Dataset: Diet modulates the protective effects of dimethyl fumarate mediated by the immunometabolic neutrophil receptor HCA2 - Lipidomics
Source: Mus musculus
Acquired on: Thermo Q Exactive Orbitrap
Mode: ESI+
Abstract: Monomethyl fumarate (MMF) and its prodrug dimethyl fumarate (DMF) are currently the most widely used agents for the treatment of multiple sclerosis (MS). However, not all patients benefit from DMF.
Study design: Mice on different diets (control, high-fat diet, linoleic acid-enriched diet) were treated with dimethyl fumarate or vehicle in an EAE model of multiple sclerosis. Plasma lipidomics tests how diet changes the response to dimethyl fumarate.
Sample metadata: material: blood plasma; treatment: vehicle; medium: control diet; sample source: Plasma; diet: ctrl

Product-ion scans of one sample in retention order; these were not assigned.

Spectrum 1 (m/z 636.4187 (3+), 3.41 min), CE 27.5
133.086: 31%, 177.113: 12%, 184.074: 24%, 283.264: 100%, 284.268: 8%, 309.280: 15%
310.283: 14%

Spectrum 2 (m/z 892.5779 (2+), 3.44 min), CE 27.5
133.086: 33%, 177.113: 11%, 309.280: 100%, 310.282: 4%

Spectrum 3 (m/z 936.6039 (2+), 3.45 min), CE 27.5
133.086: 31%, 177.113: 10%, 309.280: 100%

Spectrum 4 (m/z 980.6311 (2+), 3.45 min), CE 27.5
177.113: 10%, 309.280: 100%, 310.283: 17%

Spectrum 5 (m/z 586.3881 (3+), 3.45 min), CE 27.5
133.086: 97%, 244.860: 58%, 248.236: 52%, 254.233: 51%, 263.421: 62%, 283.264: 89%
309.281: 91%, 527.258: 100%, 542.286: 68%, 1313.442: 82%

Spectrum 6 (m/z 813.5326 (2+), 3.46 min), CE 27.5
133.086: 26%, 177.113: 7%, 283.264: 100%, 284.267: 21%

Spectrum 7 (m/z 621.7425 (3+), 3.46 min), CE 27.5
133.086: 36%, 177.113: 16%, 283.178: 5%, 283.232: 6%, 283.264: 100%, 284.268: 10%

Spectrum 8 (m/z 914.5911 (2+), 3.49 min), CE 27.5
133.086: 29%, 177.113: 10%, 309.280: 100%

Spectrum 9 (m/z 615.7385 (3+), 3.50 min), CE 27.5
131.070: 6%, 133.086: 33%, 133.095: 7%, 177.112: 14%, 309.279: 100%, 310.283: 12%
485.426: 6%, 1098.811: 7%, 1367.413: 8%, 1399.155: 9%

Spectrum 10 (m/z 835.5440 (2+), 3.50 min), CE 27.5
133.086: 24%, 177.113: 6%, 283.264: 100%

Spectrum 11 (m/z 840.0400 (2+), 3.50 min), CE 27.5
131.071: 5%, 133.086: 55%, 137.060: 4%, 155.071: 4%, 177.113: 16%, 309.280: 100%
310.283: 21%

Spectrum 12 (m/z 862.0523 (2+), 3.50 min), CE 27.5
133.086: 39%, 177.113: 13%, 309.280: 100%, 310.284: 5%

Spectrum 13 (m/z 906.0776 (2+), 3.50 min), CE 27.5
133.086: 29%, 177.113: 10%, 309.280: 100%, 310.283: 5%

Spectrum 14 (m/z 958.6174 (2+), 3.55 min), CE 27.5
133.086: 26%, 177.113: 9%, 309.280: 100%, 310.283: 18%

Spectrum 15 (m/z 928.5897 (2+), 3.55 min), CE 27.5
133.086: 29%, 177.113: 10%, 309.280: 100%, 310.283: 20%

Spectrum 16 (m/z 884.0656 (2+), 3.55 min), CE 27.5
133.086: 28%, 177.113: 9%, 309.280: 100%, 310.283: 4%

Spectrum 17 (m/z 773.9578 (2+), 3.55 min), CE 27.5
111.045: 6%, 131.071: 6%, 133.086: 72%, 137.060: 6%, 155.071: 7%, 177.113: 21%
239.149: 5%, 283.176: 5%, 309.280: 100%, 310.283: 18%

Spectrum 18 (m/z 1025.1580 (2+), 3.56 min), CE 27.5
177.113: 10%, 309.280: 100%, 310.283: 14%

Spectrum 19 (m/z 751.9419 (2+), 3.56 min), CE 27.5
111.044: 9%, 113.060: 7%, 131.071: 8%, 133.086: 100%, 134.090: 6%, 137.060: 7%
155.071: 9%, 177.113: 24%, 309.279: 81%, 310.283: 16%

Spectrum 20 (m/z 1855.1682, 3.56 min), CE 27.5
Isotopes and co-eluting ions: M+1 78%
133.086: 25%, 177.113: 6%, 195.145: 6%, 248.621: 7%, 309.280: 100%, 317.618: 8%
405.019: 9%, 413.599: 8%, 1244.380: 11%, 1598.994: 10%

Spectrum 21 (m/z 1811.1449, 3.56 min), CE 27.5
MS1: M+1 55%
133.087: 29%, 291.304: 5%, 309.279: 100%, 442.217: 6%, 476.605: 5%, 552.834: 5%
612.860: 6%, 780.822: 6%, 1155.599: 7%, 1733.586: 7%

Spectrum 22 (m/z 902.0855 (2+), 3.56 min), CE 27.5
133.086: 25%, 177.113: 9%, 283.264: 100%, 284.267: 17%

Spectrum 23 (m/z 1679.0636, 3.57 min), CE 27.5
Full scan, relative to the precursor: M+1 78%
133.086: 33%, 177.113: 7%, 309.280: 100%, 640.199: 4%, 645.715: 4%, 743.160: 5%
764.366: 5%, 1023.887: 5%, 1037.524: 4%, 1426.659: 5%

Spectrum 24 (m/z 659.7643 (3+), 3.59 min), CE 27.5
177.113: 13%, 283.175: 4%, 309.280: 100%, 310.283: 11%

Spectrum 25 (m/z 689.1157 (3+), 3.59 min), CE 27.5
177.113: 14%, 309.279: 100%, 310.283: 19%

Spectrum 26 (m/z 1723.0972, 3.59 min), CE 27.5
133.086: 26%, 177.112: 9%, 309.279: 100%, 434.688: 5%, 484.253: 5%, 552.215: 5%
607.013: 5%, 631.985: 5%, 771.267: 6%, 881.638: 5%

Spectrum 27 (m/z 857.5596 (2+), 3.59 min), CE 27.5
133.086: 24%, 177.113: 7%, 283.264: 100%, 284.267: 20%

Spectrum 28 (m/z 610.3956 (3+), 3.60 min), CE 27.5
133.086: 40%, 177.113: 14%, 309.280: 100%, 310.283: 20%

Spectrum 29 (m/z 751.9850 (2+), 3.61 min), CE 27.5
111.044: 7%, 113.060: 6%, 131.071: 6%, 133.086: 73%, 137.060: 6%, 155.071: 7%
175.097: 5%, 177.113: 19%, 239.150: 5%, 309.280: 100%

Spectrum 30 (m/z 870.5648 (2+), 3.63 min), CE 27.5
133.086: 27%, 177.113: 8%, 309.280: 100%, 310.285: 5%

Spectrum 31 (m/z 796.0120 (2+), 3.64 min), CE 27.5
133.086: 34%, 177.113: 10%, 309.280: 100%, 310.283: 22%

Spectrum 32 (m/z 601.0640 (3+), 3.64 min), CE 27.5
133.086: 39%, 177.112: 10%, 309.280: 100%, 310.282: 15%, 388.933: 8%, 691.194: 9%
804.602: 12%, 1023.426: 11%, 1144.287: 10%, 1669.421: 11%

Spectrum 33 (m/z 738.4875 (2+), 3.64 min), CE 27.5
111.044: 6%, 131.071: 5%, 133.086: 55%, 137.060: 5%, 155.071: 5%, 177.113: 16%
243.123: 4%, 287.151: 5%, 309.279: 100%, 310.283: 5%

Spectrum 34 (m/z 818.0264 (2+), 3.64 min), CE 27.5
133.086: 32%, 177.113: 10%, 309.280: 100%, 310.283: 22%

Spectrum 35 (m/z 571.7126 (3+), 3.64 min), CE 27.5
119.450: 29%, 129.760: 24%, 133.086: 42%, 205.310: 32%, 304.044: 36%, 309.280: 70%
492.371: 44%, 512.286: 100%, 578.819: 42%, 695.938: 49%

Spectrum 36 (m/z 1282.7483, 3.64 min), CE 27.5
89.060: 100%, 95.049: 11%, 111.044: 11%, 113.060: 7%, 133.086: 71%, 137.060: 10%
155.071: 8%, 177.113: 13%, 309.280: 27%, 375.202: 6%

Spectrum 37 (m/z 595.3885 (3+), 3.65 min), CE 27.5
133.086: 39%, 177.113: 13%, 309.280: 100%, 310.283: 9%

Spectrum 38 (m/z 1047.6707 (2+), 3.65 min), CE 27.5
155.070: 9%, 309.279: 100%, 310.282: 46%, 427.270: 10%, 920.507: 12%, 1063.339: 10%
1137.313: 10%, 1231.585: 11%, 1259.157: 11%, 1409.774: 11%

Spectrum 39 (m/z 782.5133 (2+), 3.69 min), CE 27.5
133.086: 26%, 177.113: 8%, 309.280: 100%

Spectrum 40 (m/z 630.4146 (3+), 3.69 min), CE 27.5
133.086: 31%, 177.113: 15%, 295.008: 6%, 309.280: 100%, 310.283: 26%, 391.264: 5%
418.556: 5%, 575.152: 6%, 1344.689: 7%

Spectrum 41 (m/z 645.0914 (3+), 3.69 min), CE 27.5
133.086: 44%, 177.113: 18%, 283.178: 5%, 309.280: 100%, 310.282: 23%, 327.202: 4%

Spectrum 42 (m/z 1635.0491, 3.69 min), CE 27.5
133.086: 27%, 136.712: 5%, 155.072: 6%, 232.950: 7%, 239.786: 6%, 295.562: 7%
309.279: 100%, 750.621: 8%, 992.972: 11%, 1455.877: 9%

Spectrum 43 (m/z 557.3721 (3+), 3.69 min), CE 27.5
126.280: 50%, 133.086: 65%, 176.679: 51%, 250.133: 61%, 251.637: 63%, 289.076: 78%
337.236: 81%, 702.497: 86%, 923.714: 91%, 1511.834: 100%

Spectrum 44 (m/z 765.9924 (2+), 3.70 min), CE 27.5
111.044: 8%, 113.060: 5%, 131.070: 4%, 133.086: 64%, 137.060: 5%, 155.071: 5%
177.113: 14%, 309.279: 100%, 310.283: 24%

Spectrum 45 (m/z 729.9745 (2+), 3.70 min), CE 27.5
111.044: 5%, 133.086: 44%, 155.071: 5%, 177.113: 12%, 309.280: 100%

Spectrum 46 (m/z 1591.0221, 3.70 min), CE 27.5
133.087: 31%, 133.094: 6%, 177.112: 9%, 268.389: 7%, 309.280: 100%, 375.197: 6%
448.801: 6%, 495.093: 7%, 800.946: 8%, 1131.698: 10%

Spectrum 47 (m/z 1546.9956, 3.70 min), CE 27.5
133.086: 25%, 137.059: 5%, 155.070: 5%, 177.113: 7%, 239.053: 5%, 243.056: 4%
309.280: 100%, 1431.269: 7%

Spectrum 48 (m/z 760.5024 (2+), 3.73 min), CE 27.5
133.086: 35%, 177.113: 11%, 309.280: 100%, 310.283: 5%

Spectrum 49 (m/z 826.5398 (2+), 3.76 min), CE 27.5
133.086: 26%, 177.113: 9%, 309.280: 100%, 310.283: 6%

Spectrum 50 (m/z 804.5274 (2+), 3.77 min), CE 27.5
133.086: 28%, 177.113: 8%, 309.280: 100%, 310.283: 21%

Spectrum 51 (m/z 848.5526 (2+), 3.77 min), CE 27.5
133.086: 28%, 177.113: 9%, 309.280: 100%, 310.283: 22%

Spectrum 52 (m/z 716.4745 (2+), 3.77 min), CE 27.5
111.044: 4%, 133.086: 38%, 177.113: 9%, 287.149: 4%, 309.280: 100%, 310.283: 6%

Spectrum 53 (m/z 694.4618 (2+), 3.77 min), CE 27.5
111.045: 5%, 133.086: 38%, 137.060: 4%, 155.071: 5%, 177.113: 13%, 309.279: 100%
310.282: 6%

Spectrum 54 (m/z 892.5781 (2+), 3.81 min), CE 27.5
133.086: 30%, 177.113: 8%, 184.074: 6%, 309.280: 100%

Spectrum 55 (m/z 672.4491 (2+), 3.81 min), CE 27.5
111.044: 6%, 133.086: 38%, 177.112: 10%, 184.074: 6%, 199.097: 5%, 243.123: 5%
287.151: 5%, 309.280: 100%, 489.356: 34%, 613.351: 17%

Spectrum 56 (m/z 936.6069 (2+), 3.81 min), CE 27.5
133.086: 32%, 177.113: 8%, 309.280: 100%, 310.283: 13%

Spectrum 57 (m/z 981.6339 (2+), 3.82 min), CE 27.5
177.112: 19%, 309.281: 100%, 310.284: 37%, 311.295: 29%, 398.458: 10%, 526.931: 10%
546.353: 11%, 568.131: 12%, 1481.819: 12%, 1768.945: 13%

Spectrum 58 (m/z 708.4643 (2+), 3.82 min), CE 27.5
99.044: 4%, 111.044: 6%, 133.086: 45%, 155.071: 5%, 177.113: 11%, 309.280: 100%
310.283: 24%

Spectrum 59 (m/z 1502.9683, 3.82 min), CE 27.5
104.107: 41%, 133.086: 48%, 134.621: 15%, 146.983: 18%, 204.064: 15%, 302.080: 16%
309.280: 100%, 313.069: 18%, 439.667: 18%, 622.092: 15%

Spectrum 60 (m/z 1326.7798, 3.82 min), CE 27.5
91.950: 30%, 95.050: 13%, 104.108: 12%, 111.045: 13%, 133.086: 54%, 177.113: 13%
309.279: 100%, 487.277: 15%, 530.534: 11%, 574.607: 12%

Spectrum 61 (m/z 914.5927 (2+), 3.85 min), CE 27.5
133.086: 44%, 177.112: 11%, 307.263: 6%, 309.279: 100%, 310.284: 7%, 311.295: 13%
487.283: 6%, 488.284: 6%, 546.357: 6%, 547.358: 10%

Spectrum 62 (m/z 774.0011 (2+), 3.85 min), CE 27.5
133.086: 35%, 177.113: 10%, 309.279: 100%, 310.283: 6%

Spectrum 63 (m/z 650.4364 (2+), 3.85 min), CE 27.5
184.074: 100%, 309.279: 5%, 650.442: 4%

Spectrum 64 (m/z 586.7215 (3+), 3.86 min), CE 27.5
133.086: 70%, 205.776: 64%, 283.265: 86%, 290.286: 63%, 427.225: 71%, 752.281: 80%
1145.320: 100%, 1295.077: 86%, 1314.929: 81%, 1748.454: 97%

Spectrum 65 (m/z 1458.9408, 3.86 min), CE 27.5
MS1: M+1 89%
104.107: 48%, 133.086: 45%, 255.317: 21%, 268.896: 23%, 309.282: 100%, 313.206: 24%
487.283: 41%, 546.352: 35%, 908.426: 26%, 989.684: 29%

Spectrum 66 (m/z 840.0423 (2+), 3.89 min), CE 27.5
131.070: 5%, 133.086: 56%, 177.113: 18%, 283.177: 5%, 309.279: 100%, 310.284: 12%
331.175: 4%, 335.295: 9%, 1223.039: 5%, 1593.675: 5%

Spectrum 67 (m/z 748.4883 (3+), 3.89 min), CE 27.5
177.113: 15%, 184.074: 5%, 283.263: 7%, 309.280: 23%, 310.285: 6%, 311.295: 100%
312.299: 12%, 375.200: 5%, 1654.102: 5%, 1800.055: 5%

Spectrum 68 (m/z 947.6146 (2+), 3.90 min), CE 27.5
133.087: 41%, 177.112: 13%, 199.133: 60%, 309.280: 100%, 310.284: 12%, 487.280: 8%
546.357: 9%, 770.075: 8%, 1265.420: 9%, 1428.033: 7%

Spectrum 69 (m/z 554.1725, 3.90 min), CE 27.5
89.060: 31%, 91.952: 100%, 98.064: 32%, 101.988: 31%, 104.107: 88%, 184.074: 48%
424.327: 35%

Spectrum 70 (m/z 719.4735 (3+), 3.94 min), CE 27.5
177.113: 15%, 309.280: 5%, 311.295: 100%, 312.299: 21%, 327.203: 4%

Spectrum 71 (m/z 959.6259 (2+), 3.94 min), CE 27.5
133.086: 38%, 175.096: 4%, 177.114: 12%, 283.176: 5%, 309.280: 29%, 310.284: 6%
311.295: 100%

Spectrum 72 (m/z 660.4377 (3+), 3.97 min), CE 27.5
177.112: 11%, 184.073: 6%, 311.295: 100%, 312.298: 9%, 1324.720: 5%, 1865.680: 4%

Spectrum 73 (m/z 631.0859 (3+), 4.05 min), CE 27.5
133.086: 38%, 177.112: 12%, 186.525: 4%, 239.149: 7%, 311.295: 100%, 312.299: 11%
603.175: 8%, 758.578: 7%, 767.512: 7%, 830.149: 7%

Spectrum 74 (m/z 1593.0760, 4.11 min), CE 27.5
487.281: 100%, 538.392: 7%, 546.355: 81%, 1450.212: 4%, 1508.172: 4%

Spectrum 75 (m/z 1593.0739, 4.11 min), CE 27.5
311.297: 5%, 487.281: 100%, 488.285: 34%, 546.355: 86%, 547.358: 39%, 609.271: 4%
981.042: 4%, 1025.616: 4%, 1234.188: 4%

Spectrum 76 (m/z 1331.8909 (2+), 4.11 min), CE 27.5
487.281: 86%, 488.287: 11%, 538.388: 6%, 546.355: 100%, 546.437: 5%, 547.361: 17%
1069.717: 10%

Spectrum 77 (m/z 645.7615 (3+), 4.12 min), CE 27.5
133.087: 28%, 177.113: 12%, 195.122: 7%, 212.979: 7%, 309.280: 7%, 311.295: 100%
380.367: 6%, 527.731: 7%, 586.326: 8%, 981.409: 7%

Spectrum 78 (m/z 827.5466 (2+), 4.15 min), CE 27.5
133.086: 25%, 177.113: 8%, 309.280: 5%, 311.295: 100%, 312.298: 5%

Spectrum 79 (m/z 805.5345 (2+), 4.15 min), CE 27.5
133.086: 25%, 177.113: 9%, 309.279: 6%, 311.295: 100%, 312.299: 5%

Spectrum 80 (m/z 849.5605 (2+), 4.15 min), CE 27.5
133.086: 25%, 177.113: 8%, 309.281: 5%, 311.295: 100%, 312.299: 19%

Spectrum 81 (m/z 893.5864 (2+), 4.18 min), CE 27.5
133.086: 34%, 177.112: 9%, 309.280: 16%, 310.282: 5%, 311.295: 100%, 311.332: 5%
312.298: 18%

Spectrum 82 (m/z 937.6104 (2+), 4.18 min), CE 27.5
133.086: 80%, 177.113: 18%, 309.280: 82%, 310.284: 30%, 311.295: 100%, 327.206: 9%
623.786: 9%, 678.527: 8%, 686.527: 9%, 762.398: 9%

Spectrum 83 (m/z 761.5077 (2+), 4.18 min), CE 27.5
131.071: 4%, 133.086: 41%, 177.113: 11%, 184.074: 8%, 309.280: 12%, 311.295: 100%

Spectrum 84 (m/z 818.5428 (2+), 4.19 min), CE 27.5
133.086: 64%, 155.071: 7%, 177.113: 21%, 309.280: 27%, 311.294: 13%, 331.177: 7%
337.311: 100%, 487.281: 10%, 546.354: 10%, 1309.924: 7%

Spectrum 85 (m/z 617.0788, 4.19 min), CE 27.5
57.897: 38%, 76.003: 35%, 91.953: 100%, 117.091: 49%, 184.074: 99%, 231.959: 51%
311.295: 71%, 313.338: 47%, 558.169: 53%

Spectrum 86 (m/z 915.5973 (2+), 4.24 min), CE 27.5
133.086: 72%, 177.113: 23%, 266.591: 8%, 269.675: 8%, 283.266: 9%, 309.280: 100%
310.284: 35%, 311.295: 74%, 586.234: 13%, 1428.047: 14%

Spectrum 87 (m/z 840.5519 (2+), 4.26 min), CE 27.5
133.086: 90%, 177.112: 27%, 238.903: 10%, 309.280: 54%, 311.296: 37%, 337.311: 100%
338.315: 26%, 359.908: 12%, 375.205: 11%, 1457.552: 16%

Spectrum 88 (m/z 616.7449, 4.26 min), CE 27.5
64.026: 29%, 91.951: 100%, 193.086: 33%, 342.690: 37%, 557.169: 69%

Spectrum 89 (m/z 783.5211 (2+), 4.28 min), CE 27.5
133.086: 47%, 177.113: 10%, 184.074: 8%, 283.175: 5%, 309.279: 27%, 310.283: 6%
311.295: 100%, 677.325: 5%, 763.136: 5%, 795.639: 5%

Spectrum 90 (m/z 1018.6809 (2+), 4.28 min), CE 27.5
177.112: 18%, 279.232: 10%, 309.280: 100%, 310.283: 16%, 321.245: 14%, 323.258: 37%
339.254: 12%, 726.106: 8%, 1640.451: 10%, 1792.047: 8%

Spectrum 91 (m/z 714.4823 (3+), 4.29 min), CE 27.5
177.112: 15%, 184.073: 63%, 256.112: 13%, 309.280: 100%, 310.283: 21%, 423.381: 13%
859.855: 19%, 1109.994: 22%, 1192.346: 19%, 1529.937: 19%

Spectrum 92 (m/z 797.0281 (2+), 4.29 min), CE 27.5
133.087: 100%, 177.113: 28%, 184.074: 25%, 247.847: 15%, 309.279: 78%, 311.294: 79%
337.310: 85%, 338.314: 29%, 404.594: 15%, 441.476: 15%

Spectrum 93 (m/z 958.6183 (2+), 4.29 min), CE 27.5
133.086: 60%, 177.113: 14%, 309.280: 100%, 310.284: 15%, 327.201: 10%, 439.631: 9%
522.584: 9%, 596.734: 9%, 613.773: 9%, 911.816: 10%

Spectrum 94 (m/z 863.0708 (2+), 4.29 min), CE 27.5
133.086: 100%, 177.112: 28%, 308.794: 15%, 309.280: 58%, 310.283: 25%, 336.777: 16%
337.311: 67%, 745.241: 21%, 794.940: 19%, 826.169: 16%

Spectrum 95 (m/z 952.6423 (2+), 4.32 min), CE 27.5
133.087: 34%, 177.112: 13%, 279.231: 5%, 309.280: 100%, 310.283: 15%, 321.245: 6%
323.259: 53%, 324.263: 13%, 1324.209: 8%, 1786.374: 6%

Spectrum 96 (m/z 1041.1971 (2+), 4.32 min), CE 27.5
177.112: 18%, 309.280: 100%, 310.283: 33%, 323.260: 54%, 324.263: 12%, 394.664: 12%
407.489: 14%, 599.951: 13%, 1330.031: 14%, 1535.863: 16%

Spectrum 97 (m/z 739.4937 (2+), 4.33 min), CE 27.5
126.957: 14%, 133.086: 94%, 138.280: 13%, 199.009: 13%, 203.357: 15%, 309.280: 37%
311.295: 100%, 708.452: 15%, 739.502: 68%, 868.741: 14%

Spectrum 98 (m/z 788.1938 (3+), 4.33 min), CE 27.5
177.112: 21%, 181.691: 10%, 184.074: 76%, 204.456: 9%, 231.515: 10%, 309.279: 100%
310.282: 28%, 323.259: 45%, 355.068: 11%, 1100.118: 14%

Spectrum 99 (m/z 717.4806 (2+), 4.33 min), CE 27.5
133.087: 100%, 177.114: 22%, 184.074: 25%, 271.989: 24%, 309.280: 100%, 310.282: 27%
311.293: 99%, 316.612: 23%, 323.257: 26%, 778.886: 25%

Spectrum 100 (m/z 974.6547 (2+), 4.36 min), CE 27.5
177.112: 10%, 295.227: 9%, 309.123: 7%, 309.279: 100%, 310.284: 18%, 321.245: 9%
323.260: 32%, 339.255: 9%, 379.806: 6%, 689.174: 6%
